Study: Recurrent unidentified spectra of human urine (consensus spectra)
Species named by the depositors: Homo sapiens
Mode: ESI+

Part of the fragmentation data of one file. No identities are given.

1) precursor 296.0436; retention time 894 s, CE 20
"mz","Relative"
"180.9798","23"
"182.9953","566"
"201.0059","458"
"208.0143","29"
"211.0014","87"
"211.0644","47"
"227.0215","77"
"237.0438","30"
"252.0407","48"
"255.0165","999"
"255.0540","105"
"256.0146","37"
"273.0271","497"
"273.0425","67"
"273.0789","25"
"291.0376","22"
"296.0437","27"

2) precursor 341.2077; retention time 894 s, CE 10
"mz","Relative"
"341.0525","21"
"341.0892","10"
"341.1223","7"
"341.1580","5"
"341.2077","999"
"341.2853","15"

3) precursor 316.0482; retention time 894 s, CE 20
"mz","Relative"
"113.0962","58"
"183.9931","79"
"187.1119","42"
"188.1154","39"
"202.0038","104"
"210.0087","31"
"212.0245","55"
"223.0314","44"
"223.9039","44"
"232.9282","47"
"233.8886","93"
"251.8992","370"
"256.0144","999"
"269.9099","207"
"270.1937","33"
"272.0631","28"
"274.0252","260"
"274.9986","105"
"275.0799","21"
"290.0739","37"
"293.0092","25"

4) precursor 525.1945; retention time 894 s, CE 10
"mz","Relative"
"525.1936","999"
"525.2862","80"

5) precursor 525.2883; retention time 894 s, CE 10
"mz","Relative"
"525.2882","999"

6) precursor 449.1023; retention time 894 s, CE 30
"mz","Relative"
"131.0491","105"
"218.0488","439"
"236.0594","725"
"244.0281","151"
"254.0700","102"
"262.0387","999"
"273.0747","38"
"273.1098","31"
"280.0493","595"
"319.0604","51"
"361.1227","52"
"379.1330","228"

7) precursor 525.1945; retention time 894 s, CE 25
"mz","Relative"
"467.1871","21"
"525.1935","999"

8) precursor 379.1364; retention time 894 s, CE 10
"mz","Relative"
"167.1061","8"
"175.1114","8"
"203.0691","8"
"379.1364","999"

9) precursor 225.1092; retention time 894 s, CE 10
"mz","Relative"
"225.1095","999"
"225.1960","24"

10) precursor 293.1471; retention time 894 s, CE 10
"mz","Relative"
"252.9727","8"
"269.9746","6"
"293.1477","999"

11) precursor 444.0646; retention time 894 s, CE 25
"mz","Relative"
"103.0393","60"
"309.0649","79"
"323.0808","199"
"327.0756","26"
"341.0915","999"
"359.1020","208"
"364.1077","24"
"421.0483","106"
"439.0592","50"

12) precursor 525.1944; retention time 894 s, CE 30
"mz","Relative"
"221.0688","6"
"277.0952","5"
"349.1751","8"
"423.1533","12"
"467.1862","83"
"525.1932","999"

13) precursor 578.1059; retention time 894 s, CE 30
"mz","Relative"
"135.0555","85"
"222.0739","140"
"268.0253","77"
"311.0872","30"
"338.1111","95"
"402.0733","999"
"578.1052","94"

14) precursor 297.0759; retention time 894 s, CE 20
"mz","Relative"
"183.9924","66"
"193.0537","103"
"202.0031","68"
"210.0086","20"
"211.0642","538"
"212.0242","38"
"214.9174","28"
"229.0748","98"
"232.9280","38"
"237.0434","403"
"238.0034","26"
"255.0540","999"
"256.0140","405"
"269.0696","22"
"273.0646","115"
"274.0248","164"
"278.0697","26"

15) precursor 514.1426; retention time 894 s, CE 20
"mz","Relative"
"178.2270","38"
"255.0540","119"
"272.0630","452"
"290.0735","593"
"308.0835","73"
"316.0530","585"
"334.0635","999"
"366.0862","276"
"400.0744","137"
"426.1261","70"
"473.0791","155"
"514.1419","968"

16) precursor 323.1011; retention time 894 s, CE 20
"mz","Relative"
"226.1053","30"
"233.0701","51"
"251.0804","28"
"265.0749","22"
"277.0961","999"
"295.1069","24"

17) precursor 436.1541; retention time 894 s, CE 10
"mz","Relative"
"315.1345","999"
"436.1555","155"

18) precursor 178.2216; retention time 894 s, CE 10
"mz","Relative"
"72.9609","219"
"83.9026","25"
"88.0216","139"
"90.9715","337"
"101.9800","24"
"108.0523","29"
"109.9695","25"
"109.9882","33"
"113.9875","26"
"114.0371","290"
"117.0777","26"
"132.0807","26"
"133.8293","25"
"134.9614","44"
"134.9839","104"
"136.0143","21"
"136.9254","27"
"137.8853","25"
"137.9642","26"
"150.0551","26"
"150.0914","156"
"152.9944","126"
"154.9359","638"
"154.9898","31"
"154.9999","32"
"155.9337","41"
"155.9748","999"
"160.9639","109"
"169.9900","26"
"172.9461","58"
"172.9522","53"
"172.9814","43"
"172.9901","33"

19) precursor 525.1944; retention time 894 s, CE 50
"mz","Relative"
"56.9641","190"
"100.9902","27"
"115.0059","29"
"119.0008","93"
"133.0166","321"
"137.0114","29"
"145.0166","52"
"151.0271","236"
"159.0322","43"
"163.0272","424"
"177.0428","610"
"181.0376","147"
"189.0427","328"
"195.0534","212"
"203.0584","141"
"207.0534","791"
"208.0572","21"
"221.0692","489"
"225.0639","20"
"233.0691","999"
"247.0847","273"
"251.0797","558"
"252.0832","23"
"259.0849","112"
"265.0954","165"
"274.0957","40"
"277.0954","588"
"291.1109","189"
"303.1109","54"
"321.1216","175"
"335.1376","123"
"365.1479","186"
"379.1635","65"
"409.1741","87"
"423.1539","40"
"467.1800","208"

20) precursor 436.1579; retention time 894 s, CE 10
"mz","Relative"
"178.2277","6"
"260.1279","7"
"436.1581","999"

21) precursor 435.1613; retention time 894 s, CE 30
"mz","Relative"
"61.0399","591"
"85.0284","40"
"89.0599","36"
"107.0857","38"
"114.0663","40"
"131.0492","45"
"135.0806","40"
"155.0704","45"
"163.0756","911"
"181.0863","320"
"199.0965","56"
"213.1121","34"
"229.0753","31"
"233.0810","33"
"237.0436","198"
"255.0542","881"
"259.0265","47"
"259.0636","60"
"259.0967","999"
"273.0645","143"
"277.0368","168"
"301.0732","103"
"329.0697","39"
"347.1343","98"
"391.1245","65"

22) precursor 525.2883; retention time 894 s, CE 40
"mz","Relative"
"525.2883","999"

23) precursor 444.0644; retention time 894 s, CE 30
"mz","Relative"
"89.0599","26"
"103.0392","80"
"291.0552","42"
"309.0651","164"
"311.0809","26"
"323.0806","219"
"327.0758","50"
"341.0914","999"
"359.1020","195"

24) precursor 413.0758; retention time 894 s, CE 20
"mz","Relative"
"237.0436","38"
"255.0543","283"
"273.0649","999"
"278.0706","60"
"287.0807","23"
"296.0811","75"
"297.0650","460"
"299.0804","29"
"315.0753","76"
"325.0599","118"
"329.0548","21"
"343.0705","69"
"353.0548","192"
"371.0651","75"
"413.0763","49"

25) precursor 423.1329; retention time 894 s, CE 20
"mz","Relative"
"178.2267","42"
"211.0643","74"
"219.1376","34"
"225.0432","39"
"229.1216","30"
"237.0435","334"
"243.0539","208"
"247.0952","48"
"247.1309","206"
"255.0541","999"
"261.0650","39"
"273.0643","269"
"381.0818","26"
"423.1325","708"

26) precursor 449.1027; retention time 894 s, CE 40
"mz","Relative"
"56.9650","29"
"83.9759","44"
"101.9864","26"
"131.0494","128"
"190.0541","193"
"191.0382","35"
"200.0385","75"
"208.0647","24"
"216.0332","69"
"218.0491","601"
"236.0597","999"
"244.0284","54"
"254.0704","140"
"259.0757","30"
"262.0389","383"
"280.0495","258"

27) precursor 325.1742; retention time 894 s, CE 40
"mz","Relative"
"55.0545","37"
"83.0855","63"
"126.0907","54"
"136.0751","305"
"164.0697","999"
"182.0802","50"

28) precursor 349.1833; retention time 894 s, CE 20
"mz","Relative"
"267.1382","7"
"349.1836","999"

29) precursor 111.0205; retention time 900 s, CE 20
"mz","Relative"
"56.9651","31"
"68.0078","57"
"77.0131","104"
"78.9993","36"
"88.0046","999"
"95.0125","53"
"97.0099","324"
"98.9618","22"
"100.0115","142"

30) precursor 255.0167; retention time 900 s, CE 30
"mz","Relative"
"95.0858","46"
"116.9846","38"
"130.1589","65"
"131.0000","37"
"136.9897","63"
"140.9846","202"
"143.0005","62"
"153.9926","131"
"155.0002","551"
"156.9796","46"
"164.9843","57"
"164.9958","130"
"166.9999","43"
"170.9949","130"
"171.1169","49"
"171.9449","135"
"174.9902","66"
"178.2241","50"
"180.9793","74"
"181.0162","39"
"182.9952","999"
"186.9900","41"
"192.9911","135"
"193.0536","50"
"194.0971","40"
"195.1170","73"
"198.9901","85"
"199.1122","39"
"201.0057","613"
"209.0108","43"
"211.0014","101"
"211.0642","416"
"212.9779","53"
"229.0752","70"
"237.0441","48"
"255.0157","61"

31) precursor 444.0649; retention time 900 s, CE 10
"mz","Relative"
"107.1235","22"
"173.9550","20"
"226.7596","25"
"267.7195","22"
"341.0906","108"
"381.2126","29"
"403.0377","101"
"403.1271","39"
"421.0483","999"
"421.1379","54"
"439.0593","678"
"444.0660","103"

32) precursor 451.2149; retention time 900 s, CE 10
"mz","Relative"
"275.0902","18"
"335.0439","26"
"391.0340","5"
"451.2156","999"

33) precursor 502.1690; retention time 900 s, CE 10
"mz","Relative"
"67.8906","12"
"74.9309","20"
"97.9410","20"
"130.1580","18"
"132.8488","17"
"134.1330","16"
"144.9279","19"
"196.8181","17"
"229.8625","18"
"257.9537","19"
"293.3591","18"
"326.1361","481"
"349.0916","41"
"350.6759","17"
"420.1335","18"
"472.6668","12"
"502.1683","999"

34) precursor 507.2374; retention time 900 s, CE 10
"mz","Relative"
"68.0073","25"
"225.0180","44"
"247.8684","37"
"344.9550","38"
"350.0723","45"
"361.1709","46"
"373.1819","49"
"497.4101","42"
"507.2378","999"

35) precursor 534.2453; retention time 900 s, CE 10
"mz","Relative"
"94.8617","19"
"127.8911","29"
"178.2253","34"
"181.0360","16"
"242.8962","27"
"247.9530","15"
"308.8754","25"
"364.9979","25"
"417.3386","20"
"453.3633","26"
"462.2516","16"
"534.2443","999"

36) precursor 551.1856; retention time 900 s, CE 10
"mz","Relative"
"52.9361","65"
"70.0264","72"
"96.0905","65"
"115.9248","36"
"134.8318","69"
"154.1574","61"
"157.8647","36"
"170.9536","58"
"242.9943","58"
"292.7033","63"
"315.1223","74"
"439.9462","69"
"466.9875","64"
"476.1515","110"
"551.1841","999"

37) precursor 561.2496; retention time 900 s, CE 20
"mz","Relative"
"561.2496","999"

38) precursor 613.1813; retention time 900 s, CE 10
"mz","Relative"
"114.0663","23"
"308.0913","42"
"415.0915","60"
"437.1483","999"
"613.1778","55"

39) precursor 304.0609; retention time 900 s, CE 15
"mz","Relative"
"76.0908","23"
"76.8931","30"
"126.0219","32"
"131.0493","36"
"158.0915","31"
"194.0639","33"
"198.0448","39"
"200.0245","37"
"216.0558","56"
"237.0797","51"
"244.0140","147"
"244.0282","121"
"244.1545","71"
"258.1153","36"
"260.0705","104"
"261.0553","31"
"262.0389","999"
"262.0616","94"
"263.0230","73"
"263.0709","89"
"263.1077","33"
"278.0813","93"
"280.0497","545"
"280.8956","30"
"281.0332","96"
"281.0823","261"
"281.1064","40"
"286.0590","43"
"286.1095","50"
"299.0916","45"
"299.2421","27"
"304.0616","481"

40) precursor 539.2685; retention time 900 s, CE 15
"mz","Relative"
"52.9990","18"
"72.9347","26"
"77.0793","23"
"95.8798","30"
"98.8939","18"
"118.9680","27"
"128.8914","14"
"177.1700","28"
"177.8285","29"
"197.1519","29"
"312.2838","28"
"410.0321","29"
"528.1760","29"
"539.2676","999"
